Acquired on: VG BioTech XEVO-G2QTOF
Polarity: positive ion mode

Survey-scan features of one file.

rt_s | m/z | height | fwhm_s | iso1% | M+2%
64 | 142.123 | 9.2e1 | 6 | - | -
82 | 143.127 | 5.8e1 | 7 | - | -
85 | 142.123 | 2.0e2 | 8 | - | -
120 | 163.039 | 3.4e2 | 3 | - | -
184 | 163.042 | 1.1e2 | 3 | - | -
185 | 164.040 | 2.9e1 | 3 | - | -
234 | 303.050 | 1.7e3 | 4 | 19 | -
234 | 465.105 | 2.2e2 | 4 | - | -
236 | 304.064 | 1.1e2 | 5 | - | -
247 | 288.057 | 2.0e2 | 1 | - | -
251 | 288.053 | 2.1e2 | 4 | - | -
252 | 287.054 | 2.4e3 | 5 | - | -
314 | 122.027 | 3.4e2 | 14 | - | -
322 | 169.085 | 4.1e2 | 9 | - | -
335 | 485.257 | 2.7e2 | 3 | - | -
335 | 583.222 | 1.7e2 | 3 | - | -
350 | 301.179 | 5.1e1 | 6 | - | -
350 | 433.244 | 2.6e2 | 6 | - | -
350 | 1071.494 | 1.4e2 | 6 | - | -
350 | 301.167 | 2.4e1 | 8 | - | -
352 | 567.228 | 1.4e3 | 7 | 23 | 10
352 | 1169.469 | 1.3e3 | 7 | 55 | 19
352 | 169.085 | 1.3e3 | 7 | - | -
352 | 469.257 | 7.0e2 | 7 | - | -
352 | 487.273 | 3.8e2 | 6 | - | -
352 | 451.246 | 3.5e2 | 5 | - | -
352 | 531.202 | 1.6e2 | 7 | - | -
352 | 549.216 | 1.3e2 | 7 | - | -
352 | 532.213 | 1.2e2 | 5 | - | -
352 | 1172.443 | 1.0e2 | 5 | - | -
352 | 1151.444 | 7.5e1 | 6 | - | -
353 | 451.254 | 2.1e2 | 6 | 21 | -
353 | 1089.543 | 1.3e2 | 5 | - | -
353 | 735.296 | 1.1e2 | 6 | - | -
353 | 1072.476 | 5.7e1 | 6 | - | -
354 | 1036.469 | 7.5e1 | 6 | - | -
355 | 568.226 | 3.6e2 | 6 | - | -
355 | 1089.477 | 1.2e2 | 7 | - | -
355 | 569.219 | 6.3e1 | 8 | - | -
355 | 415.216 | 5.4e1 | 7 | - | -
355 | 1053.503 | 1.1e2 | 6 | - | -
355 | 1172.472 | 7.7e1 | 7 | - | -
356 | 568.247 | 6.2e1 | 3 | - | -
416 | 171.083 | 5.4e1 | 4 | - | -
664 | 149.931 | 1.8e2 | 8 | - | -
665 | 108.905 | 3.5e1 | 6 | - | -
668 | 149.926 | 1.0e2 | 10 | - | -
680 | 149.927 | 2.3e2 | 4 | - | -
683 | 147.930 | 2.3e2 | 7 | - | -
703 | 149.929 | 2.0e2 | 6 | - | -
707 | 147.930 | 1.8e2 | 6 | - | -
738 | 149.930 | 2.0e2 | 23 | - | -
744 | 147.930 | 2.4e2 | 3 | - | -
744 | 108.901 | 9.1e1 | 6 | - | -
789 | 97.967 | 1.1e2 | 8 | - | -
813 | 113.963 | 3.9e1 | 4 | - | -
